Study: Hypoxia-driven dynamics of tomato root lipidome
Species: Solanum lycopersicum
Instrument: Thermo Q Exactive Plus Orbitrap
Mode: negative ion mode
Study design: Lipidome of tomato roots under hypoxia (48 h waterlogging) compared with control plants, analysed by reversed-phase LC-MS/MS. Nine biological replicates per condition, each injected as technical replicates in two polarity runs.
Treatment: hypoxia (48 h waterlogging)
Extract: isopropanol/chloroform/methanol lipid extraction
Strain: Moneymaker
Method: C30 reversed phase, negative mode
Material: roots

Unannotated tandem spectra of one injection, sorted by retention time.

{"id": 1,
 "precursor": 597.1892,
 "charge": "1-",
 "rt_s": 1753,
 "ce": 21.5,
 "MZ": [158.974,115.919,70.077,100.932,112.984,70.073,62.072],
 "h": [100,48,37,20,15,9,4]}

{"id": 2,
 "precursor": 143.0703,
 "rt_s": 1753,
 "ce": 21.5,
 "MZ": [113.925,61.987,143.070,99.044,77.070],
 "h": [100,58,55,50,38]}

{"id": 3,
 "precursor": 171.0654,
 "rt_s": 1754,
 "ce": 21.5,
 "MZ": [112.984,127.075,76.956,171.066,74.960,127.111,68.994,99.080,109.064,111.080,102.955,137.045,136.862,165.198,117.007,111.094,63.066],
 "h": [100,73,46,35,27,12,12,8,8,7,7,5,5,5,5,5,4]}

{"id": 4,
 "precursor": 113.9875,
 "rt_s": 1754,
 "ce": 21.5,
 "MZ": [68.994,69.998,113.988,59.049,57.033],
 "h": [100,91,17,6,4]}

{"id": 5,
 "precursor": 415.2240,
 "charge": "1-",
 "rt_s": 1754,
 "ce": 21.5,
 "MZ": [69.435,69.439,97.265,201.941,50.677,209.958,73.605,73.404],
 "h": [100,14,10,6,6,6,6,5]}

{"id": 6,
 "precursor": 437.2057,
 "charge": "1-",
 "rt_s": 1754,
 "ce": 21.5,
 "MZ": [112.984,68.994],
 "h": [100,8]}

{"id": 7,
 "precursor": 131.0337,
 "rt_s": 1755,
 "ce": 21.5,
 "MZ": [69.882,87.044,131.034,85.064,113.925,99.924,94.023],
 "h": [100,93,48,30,24,22,9]}

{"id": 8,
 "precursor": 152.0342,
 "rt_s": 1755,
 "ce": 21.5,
 "MZ": [152.034,122.036,108.044,91.930,78.957,83.953,147.918],
 "h": [100,4,4,4,3,3,3]}

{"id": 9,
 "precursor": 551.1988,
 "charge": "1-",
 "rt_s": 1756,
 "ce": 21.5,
 "MZ": [112.984,68.994],
 "h": [100,11]}

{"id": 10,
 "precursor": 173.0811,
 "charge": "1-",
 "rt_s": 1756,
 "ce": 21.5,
 "MZ": [173.081,111.080,112.984,129.878,129.091,59.012,78.953,76.958],
 "h": [100,52,11,10,6,6,4,2]}

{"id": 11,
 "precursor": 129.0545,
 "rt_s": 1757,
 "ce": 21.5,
 "MZ": [85.028,129.054,61.987,101.023,107.037],
 "h": [100,34,32,23,17]}

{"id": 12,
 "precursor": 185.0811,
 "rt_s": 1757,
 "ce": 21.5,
 "MZ": [156.894,141.091,140.899,185.081,125.096,123.080,97.064,138.890,141.055,141.904,117.018,165.105,139.889,153.823],
 "h": [100,76,71,58,27,10,9,9,7,6,6,5,5,4]}

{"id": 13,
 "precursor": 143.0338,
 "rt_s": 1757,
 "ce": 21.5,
 "MZ": [61.987,113.924,99.044,98.120],
 "h": [100,87,54,46]}

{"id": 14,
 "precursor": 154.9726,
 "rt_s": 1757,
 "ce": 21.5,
 "MZ": [112.984,60.986,68.994,58.990],
 "h": [100,25,19,12]}

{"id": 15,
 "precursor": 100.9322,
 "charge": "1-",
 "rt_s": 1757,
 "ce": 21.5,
 "MZ": [100.932,57.033],
 "h": [100,3]}

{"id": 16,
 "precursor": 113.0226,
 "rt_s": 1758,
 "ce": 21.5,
 "MZ": [68.994],
 "h": [100]}

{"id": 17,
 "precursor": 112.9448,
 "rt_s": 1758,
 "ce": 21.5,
 "MZ": [68.994],
 "h": [100]}

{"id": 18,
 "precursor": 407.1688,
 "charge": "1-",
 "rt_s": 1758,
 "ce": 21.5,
 "MZ": [112.984,68.994],
 "h": [100,6]}

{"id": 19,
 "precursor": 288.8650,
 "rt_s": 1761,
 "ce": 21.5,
 "MZ": [256.875,162.887],
 "h": [100,9]}

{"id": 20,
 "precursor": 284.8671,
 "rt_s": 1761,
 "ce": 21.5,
 "MZ": [252.877,158.889,112.984],
 "h": [100,12,7]}

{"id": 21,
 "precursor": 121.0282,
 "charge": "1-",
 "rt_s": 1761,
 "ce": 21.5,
 "MZ": [121.028,94.028,61.987,85.999],
 "h": [100,5,2,2]}

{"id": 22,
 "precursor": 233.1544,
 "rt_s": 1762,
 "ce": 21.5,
 "MZ": [233.152,138.999,112.984,201.940,200.939,188.942,200.866,159.065,159.893,201.864,137.003,83.049,158.893],
 "h": [100,38,13,6,6,6,4,3,2,2,2,2,2]}

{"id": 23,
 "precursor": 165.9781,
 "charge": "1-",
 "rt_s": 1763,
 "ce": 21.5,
 "MZ": [165.978,122.032,89.017,127.944,130.932,50.999],
 "h": [100,1,1,1,1,1]}

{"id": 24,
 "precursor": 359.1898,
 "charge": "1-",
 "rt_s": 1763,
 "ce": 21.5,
 "MZ": [233.166,112.984,295.184,84.987,104.021],
 "h": [100,53,41,27,27]}

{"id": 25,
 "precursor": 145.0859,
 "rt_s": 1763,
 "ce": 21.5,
 "MZ": [115.919,101.059,100.932,83.049,145.086,99.080,116.919,101.932,102.034],
 "h": [100,45,37,35,23,13,11,5,4]}

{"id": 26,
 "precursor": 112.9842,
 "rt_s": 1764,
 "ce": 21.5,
 "MZ": [68.994,112.984],
 "h": [100,10]}

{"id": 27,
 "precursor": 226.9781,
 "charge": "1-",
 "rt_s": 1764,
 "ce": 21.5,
 "MZ": [112.984,68.994],
 "h": [100,7]}

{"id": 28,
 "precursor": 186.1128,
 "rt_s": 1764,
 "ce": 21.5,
 "MZ": [186.113,125.096,158.892,142.897,169.086],
 "h": [100,58,14,11,2]}

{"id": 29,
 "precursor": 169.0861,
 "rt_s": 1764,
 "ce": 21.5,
 "MZ": [125.096,169.086,125.059,134.864,71.049,97.064,134.893,132.867,123.080],
 "h": [100,40,10,9,8,5,5,5,5]}

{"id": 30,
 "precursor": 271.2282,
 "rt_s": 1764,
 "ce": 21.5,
 "MZ": [112.984,271.228],
 "h": [100,67]}
